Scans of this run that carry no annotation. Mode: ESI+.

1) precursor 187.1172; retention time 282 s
over 20%: 111.0619 / 116.0860 / 116.1117 / 166.0931 / 169.0661 / 181.1314 / 187.1172.

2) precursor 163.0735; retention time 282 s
over 20%: 163.0727. 5 to 20%: 105.0312 / 121.0266.

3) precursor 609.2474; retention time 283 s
over 20%: 337.1039 / 549.2236 / 609.2383. 5 to 20%: 185.1421 / 222.1507 / 227.1344 / 229.0132 / 231.0816 / 249.0259 / 293.1743 / 295.0718 / 297.1396 / 297.2128 / 299.1557 / 365.1324 / 369.1457 / 399.0431 / 409.0427 / 429.1771 / 449.2068 / 489.2077 / 607.3181.

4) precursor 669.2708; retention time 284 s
over 20%: 337.1049 / 609.2518 / 669.2693. 5 to 20%: 169.1022 / 227.1394 / 287.1637 / 338.0934 / 353.0874 / 353.1998 / 369.1655 / 489.2014 / 549.2339 / 610.2516. up to 5%: 95.0515 / 168.0896 / 169.0748 / 339.1099 / 347.1683 / 354.1843 / 365.1358 / 429.1842 / 430.1912.

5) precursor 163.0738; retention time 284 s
over 20%: 105.0334 / 163.0743.

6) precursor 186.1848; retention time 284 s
over 20%: 186.1838. 5 to 20%: 97.1077 / 109.1019 / 145.9150 / 163.1179 / 163.9236 / 167.1000 / 169.0825 / 169.1298 / 182.9605.

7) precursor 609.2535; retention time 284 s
over 20%: 549.2259 / 609.2462. 5 to 20%: 125.0498 / 165.0593 / 227.1418 / 261.1059 / 269.1374 / 287.1538 / 293.1716 / 295.0689 / 306.1865 / 309.1429 / 337.1054 / 338.1158 / 363.1998 / 365.1290 / 369.1692 / 423.1729 / 430.1824 / 489.2000 / 549.1550 / 607.2385.

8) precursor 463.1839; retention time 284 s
over 20%: 463.1871. 5 to 20%: 183.1031 / 199.1059 / 215.1864 / 233.0690 / 347.1133 / 461.2449. up to 5%: 157.0869 / 199.0488 / 219.1320 / 224.0878 / 231.0421 / 234.0528 / 239.0927 / 254.1823 / 261.1089 / 265.0821 / 266.0096 / 271.0849 / 273.1731 / 309.1412 / 461.2072.

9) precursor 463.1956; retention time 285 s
over 20%: 463.1961. 5 to 20%: 347.1043. up to 5%: 99.0627 / 139.0707 / 195.9667 / 213.1572 / 230.1546 / 233.0984 / 247.1088 / 251.0760 / 251.1248 / 295.2290 / 309.2015 / 315.1245 / 321.1805 / 337.1392 / 373.2219 / 380.2399 / 410.2820 / 459.2196 / 461.1897 / 461.2596.

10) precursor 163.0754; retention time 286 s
over 20%: 105.0200 / 105.0348 / 163.0722. up to 5%: 105.1319.

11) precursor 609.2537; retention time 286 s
over 20%: 145.0074 / 171.0892 / 203.1369 / 227.1337 / 295.0711 / 337.1012 / 365.1366 / 365.1791 / 366.1458 / 369.1493 / 375.1880 / 399.2078 / 549.2233 / 609.2525. 5 to 20%: 105.0294 / 132.0893 / 141.0635 / 268.1631 / 293.1792 / 489.2014 / 550.2230 / 607.3272.

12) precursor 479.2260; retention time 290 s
over 20%: 233.0792. 5 to 20%: 234.0784 / 269.1310 / 477.2890. up to 5%: 167.0694 / 184.1186 / 207.1113 / 218.0655 / 232.0135 / 255.1725 / 261.0932 / 266.1260 / 270.1398 / 303.1534 / 316.2847 / 332.2289 / 356.1826 / 421.0623 / 459.2612 / 477.2165 / 477.2504 / 479.2311.

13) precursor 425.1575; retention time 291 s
over 20%: 161.1245 / 163.0687 / 180.9835 / 182.9956 / 193.1180 / 210.1234 / 225.0746 / 225.1912 / 237.0497 / 238.1737 / 239.0299 / 250.1677 / 274.1517 / 277.1277 / 283.0195 / 331.2138 / 353.2167 / 355.1989 / 367.1924 / 389.2729 / 409.2097 / 423.2299.

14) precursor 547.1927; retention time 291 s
over 20%: 337.1035. 5 to 20%: 233.0776 / 338.1089. up to 5%: 97.0629 / 167.0982 / 186.0729 / 203.0370 / 213.0854 / 261.0946 / 266.1513 / 290.1408 / 300.1539 / 301.1224 / 303.1077 / 328.1434 / 336.9686 / 337.0360 / 337.2332 / 388.2033 / 468.3082 / 527.2879 / 545.2155.

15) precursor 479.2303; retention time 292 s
over 20%: 233.0719 / 234.0759 / 269.1385. 5 to 20%: 150.0671 / 157.0299 / 189.1069 / 233.0334 / 267.1363 / 275.0710 / 293.2249 / 295.1967 / 310.1980 / 316.2759 / 337.1011 / 357.2232 / 420.2607 / 443.3181 / 445.2861 / 477.2155 / 477.2759 / 477.3180 / 479.2352.

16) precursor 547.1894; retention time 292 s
over 20%: 337.1042 / 338.1049. 5 to 20%: 233.0718. up to 5%: 181.0895 / 234.0775 / 245.1439 / 255.1318 / 261.0996 / 271.1444 / 301.0947 / 307.1564 / 307.1866 / 312.0840 / 315.1858 / 323.1963 / 336.2333 / 337.2345 / 383.1707 / 397.1689 / 478.2316 / 545.3153 / 545.3395.

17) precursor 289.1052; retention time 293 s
over 20%: 139.1105 / 151.0404 / 173.0919 / 197.0058 / 237.0750 / 253.2124 / 265.1419 / 271.0761 / 273.1488.

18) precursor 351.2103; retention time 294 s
over 20%: 351.2120. 5 to 20%: 81.0286 / 174.9935 / 181.0741 / 189.1317 / 193.1181 / 197.1440 / 209.1305 / 224.0188 / 239.1946 / 249.2270 / 261.2204 / 284.0672 / 287.1987 / 291.1609 / 320.0623 / 326.0710 / 331.2264 / 333.2131 / 334.2076 / 335.2534 / 349.1922.

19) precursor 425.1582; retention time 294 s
over 20%: 126.0587 / 151.1160 / 153.0905 / 173.1273 / 183.0599 / 201.0195 / 217.1246 / 225.0761 / 237.1136 / 246.1569 / 255.1118 / 255.1951 / 277.1375 / 284.1739 / 325.1690 / 346.1823 / 361.1544 / 367.1987 / 380.2142 / 409.2219 / 423.1340 / 423.2366.

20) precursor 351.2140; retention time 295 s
over 20%: 351.2109. 5 to 20%: 141.0398 / 151.1072 / 166.0097 / 173.1295 / 211.0886 / 223.1040 / 233.0757 / 271.0963 / 273.0750 / 287.1926 / 291.1825 / 306.2332 / 324.1909 / 332.1676 / 334.1744 / 335.0710 / 335.2041 / 348.9948 / 349.1746 / 349.2124. up to 5%: 305.1268.

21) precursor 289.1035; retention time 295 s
over 20%: 91.0511 / 143.0700 / 289.1038. 5 to 20%: 111.1164 / 113.0959 / 155.1151 / 160.1104 / 177.0957 / 201.0431 / 225.9689 / 231.1003 / 240.9340 / 243.1936 / 251.1742 / 287.0903 / 287.1530 / 287.1795.

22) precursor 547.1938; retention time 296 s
over 20%: 233.0756 / 337.1039 / 338.1047. 5 to 20%: 335.0548 / 335.0918. up to 5%: 217.0076 / 233.0351 / 234.0802 / 249.1432 / 261.1033 / 275.0817 / 293.1996 / 303.1609 / 335.2227 / 336.0957 / 337.1877 / 339.0739 / 339.1136 / 387.1938 / 545.2564 / 545.3329.

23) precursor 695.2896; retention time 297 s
over 20%: 253.1536 / 365.1371 / 635.2583 / 695.2856. 5 to 20%: 165.0755 / 187.1562 / 337.0724 / 337.1126 / 353.2038 / 354.1584 / 355.1945 / 371.2083 / 379.1168 / 379.1679 / 379.2169 / 381.1638 / 381.2224 / 425.1719 / 515.1848 / 576.2639 / 636.2673 / 685.2461.

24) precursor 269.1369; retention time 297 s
over 20%: 109.0956 / 123.1250 / 181.0632 / 189.1664 / 205.1837 / 207.1157 / 234.1884 / 245.0072 / 247.0525 / 251.2020 / 259.0584 / 263.0835 / 267.1301 / 267.1482. 5 to 20%: 165.1267.

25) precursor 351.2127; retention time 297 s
over 20%: 351.2117. 5 to 20%: 105.0265 / 163.0663 / 169.0992 / 193.0710 / 197.0101 / 237.1529 / 247.0932 / 248.1834 / 249.0308 / 263.0840 / 281.2317 / 285.0976 / 291.1589 / 291.1830 / 307.2294 / 326.0770 / 327.1659 / 333.2745 / 334.2531 / 349.1934.

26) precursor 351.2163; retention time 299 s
over 20%: 133.0686 / 149.0534 / 159.0798 / 163.1419 / 167.0655 / 183.1178 / 186.1106 / 203.1362 / 215.0717 / 217.0956 / 233.0625 / 233.0919 / 259.1963 / 265.0552 / 286.1129 / 315.2417 / 320.1683 / 333.2396 / 333.2974 / 334.2104 / 349.1831 / 349.2149.

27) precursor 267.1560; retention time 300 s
over 20%: 267.1545. 5 to 20%: 100.0859 / 107.0407 / 121.0257 / 121.0641 / 127.1083 / 149.1372 / 169.9391 / 209.0408 / 209.0581 / 215.0289 / 231.1192 / 239.0854 / 249.0687 / 251.1759.

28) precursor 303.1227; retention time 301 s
over 20%: 303.1191. 5 to 20%: 105.0317 / 141.0846 / 153.0179 / 163.1416 / 165.1337 / 205.0801 / 223.0779 / 233.0598 / 237.0459 / 251.1337 / 263.0901 / 267.1860 / 283.1332 / 285.0889 / 285.1766 / 287.1220. up to 5%: 163.0696.

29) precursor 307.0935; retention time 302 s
over 20%: 289.1737 / 307.0892. 5 to 20%: 109.1045 / 153.1210 / 161.0836 / 186.9238 / 221.0113 / 223.1377 / 233.1556 / 236.1751 / 253.2094 / 259.0778 / 261.1888 / 265.1623 / 268.9824 / 273.1661 / 274.9999 / 289.2733 / 290.1082 / 291.1853 / 301.1789. up to 5%: 287.1893.

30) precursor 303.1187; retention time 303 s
over 20%: 303.1232. 5 to 20%: 109.1011 / 123.0720 / 131.0865 / 142.1313 / 179.1797 / 181.0965 / 201.1091 / 205.0143 / 205.1453 / 229.1674 / 242.0331 / 265.1983 / 267.1892 / 274.0921 / 282.9991 / 285.2051 / 298.1633 / 301.1392. up to 5%: 299.7324.

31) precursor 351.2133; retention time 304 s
over 20%: 351.2124. 5 to 20%: 83.0820 / 104.9926 / 106.0399 / 133.0918 / 149.0445 / 153.0628 / 225.1252 / 227.0586 / 231.2128 / 233.0990 / 237.0397 / 263.1161 / 289.1231 / 291.1802 / 315.2062 / 331.1809 / 333.2063 / 349.0809 / 349.1415 / 349.1878 / 349.2332.

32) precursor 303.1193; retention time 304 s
over 20%: 145.0815 / 179.0966 / 190.1646 / 191.9639 / 207.0490 / 209.0393 / 234.1032 / 243.1082 / 247.2084 / 266.1540 / 285.1697 / 301.1863.

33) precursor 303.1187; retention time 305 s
over 20%: 303.1186. 5 to 20%: 95.0853 / 97.0670 / 107.0843 / 111.0251 / 121.1012 / 171.0242 / 189.1220 / 197.1850 / 223.1738 / 237.1862 / 255.2070 / 283.1505 / 285.1189 / 287.1306 / 295.1782 / 297.1099 / 301.1100.

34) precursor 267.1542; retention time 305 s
over 20%: 267.1551. 5 to 20%: 107.0895 / 126.0936 / 161.1243 / 185.1600 / 210.1474 / 215.0191 / 223.0829 / 235.0782 / 245.0647 / 251.2029 / 263.0725. up to 5%: 177.1306 / 260.1314.

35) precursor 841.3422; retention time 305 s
over 20%: 781.3220 / 841.3465. 5 to 20%: 221.1273 / 279.1746 / 339.1881 / 481.2184 / 601.2636 / 661.2692 / 721.3058 / 782.3339. up to 5%: 235.1492 / 280.1761 / 301.1453 / 422.2070 / 528.2797 / 541.2312 / 575.1902 / 602.2682 / 619.2767 / 662.2881 / 722.3151 / 781.1959.

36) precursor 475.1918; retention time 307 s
over 20%: 89.0574 / 117.0963 / 125.0984 / 149.0248 / 149.0617 / 163.0721 / 173.1438 / 193.0823 / 223.0883 / 267.1611 / 289.1397 / 298.1394 / 361.1237 / 415.1696. 5 to 20%: 237.1229 / 251.1389 / 262.1173 / 266.1283 / 291.0303 / 341.1077 / 417.2080 / 467.8121.

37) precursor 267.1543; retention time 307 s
over 20%: 267.1549. 5 to 20%: 76.8999 / 99.9882 / 105.0351 / 143.0766 / 165.1149 / 186.1335 / 207.8427 / 229.0701 / 249.1436 / 251.1929. up to 5%: 172.0879 / 249.1935.

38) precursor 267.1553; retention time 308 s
over 20%: 267.1524. 5 to 20%: 77.9872 / 101.0239 / 117.0900 / 155.1124 / 182.1315 / 198.1393 / 209.1763 / 221.9931 / 231.1023 / 231.2186 / 245.0939. up to 5%: 149.1328.

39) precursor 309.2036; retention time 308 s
over 20%: 99.0806 / 142.9244 / 156.9066 / 163.1107 / 193.1184 / 247.1640 / 263.2080 / 290.1818 / 291.1946 / 292.1967 / 293.2122 / 307.1560 / 309.2018. 5 to 20%: 93.0564 / 142.9419 / 179.1405 / 237.0446 / 253.0793 / 255.0329 / 273.1616 / 275.2110 / 291.1481.

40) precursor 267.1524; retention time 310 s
over 20%: 125.0930 / 126.0943 / 139.0202 / 169.1250 / 189.1600 / 193.1587 / 231.1290 / 247.2019 / 249.1423 / 251.1911 / 251.2262 / 252.0678.

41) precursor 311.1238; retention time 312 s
over 20%: 142.9370 / 165.1272 / 295.2224. 5 to 20%: 93.0699 / 99.0459 / 107.0519 / 109.0232 / 109.1098 / 127.1116 / 137.0631 / 165.1056 / 189.1087 / 192.1002 / 193.1269 / 203.1264 / 207.1395 / 275.2038 / 277.1876 / 293.1321 / 293.2096 / 294.2127 / 295.1001.

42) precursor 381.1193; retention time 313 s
over 20%: 107.0903 / 123.0826 / 149.0601 / 195.0078 / 198.1199 / 224.0430 / 261.1267 / 264.1746 / 287.1564 / 317.2164 / 325.1271 / 337.0946 / 339.2110 / 348.2123 / 349.2187 / 364.2408 / 365.2465 / 369.8899 / 379.0851 / 379.1508 / 379.1895 / 379.2267.

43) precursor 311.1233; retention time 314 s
over 20%: 277.2235 / 291.1942 / 292.2052 / 311.1247. 5 to 20%: 91.0456 / 121.1012 / 137.0602 / 142.9417 / 149.0204 / 149.0461 / 173.1153 / 183.0858 / 207.1051 / 249.1213 / 275.2013 / 293.2213 / 293.2455 / 295.2164 / 296.2393 / 299.2797 / 309.1757 / 309.2393.

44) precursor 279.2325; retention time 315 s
over 20%: 109.0890 / 111.0816 / 111.1171 / 127.1176 / 141.1300 / 148.1200 / 160.9911 / 161.0973 / 163.0777 / 167.0307 / 173.1149 / 192.0887 / 195.1420 / 202.0241 / 207.9358 / 212.9649 / 245.0874 / 255.1224 / 261.2174 / 263.2290 / 277.1814 / 277.2174.

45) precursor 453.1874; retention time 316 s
over 20%: 453.1844. 5 to 20%: 109.1018 / 117.0972 / 134.1006 / 140.0514 / 220.1190 / 233.1884 / 277.1712 / 289.0966 / 311.1988 / 437.2665 / 437.2970 / 438.2823 / 451.2675. up to 5%: 175.1067 / 239.1595 / 251.0338 / 255.1712 / 259.1573 / 321.1009 / 353.1468 / 377.2717.

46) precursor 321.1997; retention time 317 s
over 20%: 321.1952. 5 to 20%: 90.0285 / 109.0249 / 125.0982 / 131.0760 / 166.1332 / 177.0906 / 191.0920 / 198.0231 / 199.1295 / 219.1213 / 243.1974 / 277.0676 / 277.1625 / 281.1100 / 285.2374 / 288.1492 / 306.2302 / 313.0997 / 319.0370 / 319.2199 / 319.2457.

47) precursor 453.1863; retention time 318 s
over 20%: 149.0579 / 152.1185 / 167.1055 / 179.1469 / 192.1181 / 205.1633 / 231.1346 / 233.0995 / 239.1471 / 253.1610 / 259.2012 / 260.1272 / 265.1360 / 293.1834 / 329.2076 / 401.2704 / 437.2968 / 451.0984 / 453.1854. 5 to 20%: 253.1371 / 368.1887 / 371.1426.

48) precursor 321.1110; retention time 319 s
over 20%: 283.2809 / 319.3037 / 321.1071. 5 to 20%: 107.0487 / 145.0841 / 165.0877 / 165.1177 / 170.0986 / 195.0725 / 210.2182 / 235.0796 / 242.1874 / 255.0830 / 267.1333 / 276.1436 / 281.2448 / 282.2697 / 301.2507 / 301.2878 / 302.2887 / 304.1798 / 304.2480.

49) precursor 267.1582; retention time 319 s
over 20%: 151.1097 / 267.1581. 5 to 20%: 112.9257 / 121.0677 / 132.9088 / 139.1148 / 179.0049 / 190.0882 / 201.0227 / 208.1401 / 221.2262 / 225.1647 / 247.2078 / 249.1004 / 249.1286 / 249.2013.

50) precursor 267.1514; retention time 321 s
over 20%: 267.1546. 5 to 20%: 99.0812 / 123.1214 / 169.0255 / 175.1008 / 211.1459 / 221.1572 / 237.1836 / 249.1193 / 249.1729 / 265.1529.

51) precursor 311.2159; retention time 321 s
over 20%: 95.0843 / 249.2203 / 277.2033 / 293.1992 / 295.2163 / 309.2090. 5 to 20%: 124.0165 / 141.0608 / 155.1032 / 169.1000 / 169.1243 / 173.1190 / 175.0996 / 176.1356 / 183.0574 / 195.0954 / 195.1345 / 257.1927 / 277.1269 / 284.1079 / 293.0753 / 311.2170.

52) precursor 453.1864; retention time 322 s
over 20%: 453.1830. 5 to 20%: 188.0316 / 231.1219 / 326.1988 / 334.0924 / 451.0381. up to 5%: 128.0903 / 163.0274 / 165.0647 / 202.0951 / 209.1438 / 239.0342 / 241.0198 / 249.1461 / 261.1161 / 293.2111 / 318.2760 / 319.0967 / 323.1052 / 417.2672 / 435.2890 / 437.3141.

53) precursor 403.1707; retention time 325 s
over 20%: 149.0615. 5 to 20%: 88.1117 / 97.0509 / 101.0034 / 105.0356 / 106.0438 / 121.1031 / 148.9996 / 150.0556 / 159.0227 / 163.1133 / 169.1264 / 193.0690 / 197.0939 / 221.0863 / 253.1978 / 267.1276 / 272.0848 / 311.0805 / 401.0947 / 401.2057. up to 5%: 271.1794.

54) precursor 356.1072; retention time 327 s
over 20%: 105.0308 / 149.0604 / 311.0784. 5 to 20%: 99.0420 / 106.0404 / 150.0658 / 160.9917 / 173.8298 / 197.0075 / 215.0201 / 249.0282 / 268.0587 / 286.0736 / 287.0660 / 319.2108 / 356.1124. up to 5%: 95.0658 / 149.0273 / 285.0364 / 292.2372 / 312.0733 / 354.3233.

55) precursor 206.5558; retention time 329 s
over 20%: 105.0169 / 105.0321 / 178.9877 / 183.0151 / 197.0052 / 198.0212. 5 to 20%: 160.9831 / 177.0678 / 179.0006 / 194.9798. up to 5%: 106.0390.

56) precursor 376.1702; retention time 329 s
over 20%: 149.0587. 5 to 20%: 95.0434 / 105.0333 / 147.1232 / 149.0286 / 150.0186 / 150.0680 / 195.1149 / 243.1396 / 263.2405 / 295.1400 / 331.1808 / 337.0989 / 341.1994 / 357.2635 / 361.2199. up to 5%: 105.0738 / 151.0617 / 163.1058 / 195.0679 / 201.0924 / 217.1176.

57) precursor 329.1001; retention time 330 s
over 20%: 149.0618. 5 to 20%: 83.0792 / 105.0393 / 115.1074 / 121.0923 / 145.1127 / 150.0712 / 165.0597 / 167.1115 / 169.0686 / 173.0785 / 189.0256 / 191.1129 / 209.1172 / 211.1538 / 229.1098 / 267.2369 / 275.2285 / 287.0912 / 292.1964 / 309.2351 / 315.1159.

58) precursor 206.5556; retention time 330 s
over 20%: 105.0298 / 106.0236 / 107.0455 / 160.9947 / 165.1007 / 195.0542 / 197.0074. 5 to 20%: 149.0816.

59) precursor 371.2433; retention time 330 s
over 20%: 371.2430. 5 to 20%: 97.1011 / 109.0995 / 125.0951 / 127.0912 / 127.1170 / 149.0279 / 149.0544 / 149.0678 / 161.0908 / 171.0952 / 177.0605 / 189.1113 / 215.0777 / 239.0000 / 245.1364 / 267.0537 / 290.0895 / 308.2001 / 315.1075 / 351.2967 / 367.1049.

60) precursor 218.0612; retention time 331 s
over 20%: 105.0350 / 160.9863 / 179.0056 / 197.0061 / 215.0226. 5 to 20%: 95.0907 / 105.0076 / 110.0522 / 161.9990 / 180.0029 / 187.0286 / 190.1150 / 214.9952 / 216.0211. up to 5%: 199.8394.

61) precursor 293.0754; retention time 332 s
over 20%: 293.0766. 5 to 20%: 95.0851 / 149.0645 / 277.2216 / 291.1937. up to 5%: 81.0691 / 113.0967 / 127.0801 / 139.0724 / 156.0002 / 163.1164 / 182.1022 / 193.0902 / 249.2206 / 251.1246 / 263.1529 / 272.1396 / 277.1396 / 277.1877 / 277.2507 / 290.9030 / 291.0908.

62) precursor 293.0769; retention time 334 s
over 20%: 91.0412 / 179.1460 / 181.1208 / 265.2552 / 275.1870 / 277.2207 / 293.0759. 5 to 20%: 97.0859 / 123.0086 / 123.0810 / 147.1155 / 149.0395 / 149.0587 / 149.1407 / 151.1095 / 193.0839 / 231.0535 / 233.1502 / 247.1305 / 291.1851.

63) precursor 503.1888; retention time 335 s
over 20%: 149.0590 / 193.0833 / 293.0967. 5 to 20%: 105.0303 / 150.0635 / 294.1001 / 337.1302. up to 5%: 106.0294 / 107.0901 / 194.0866 / 233.0766 / 295.0948 / 338.1324.

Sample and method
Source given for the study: environmental samples
Instrument: maXis
Sample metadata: method: reverse phase C18, positive ESI, maXis II; treatment: cadaver decomposition; material: soil swab near human cadaver; setting: temperate forest facility
Project: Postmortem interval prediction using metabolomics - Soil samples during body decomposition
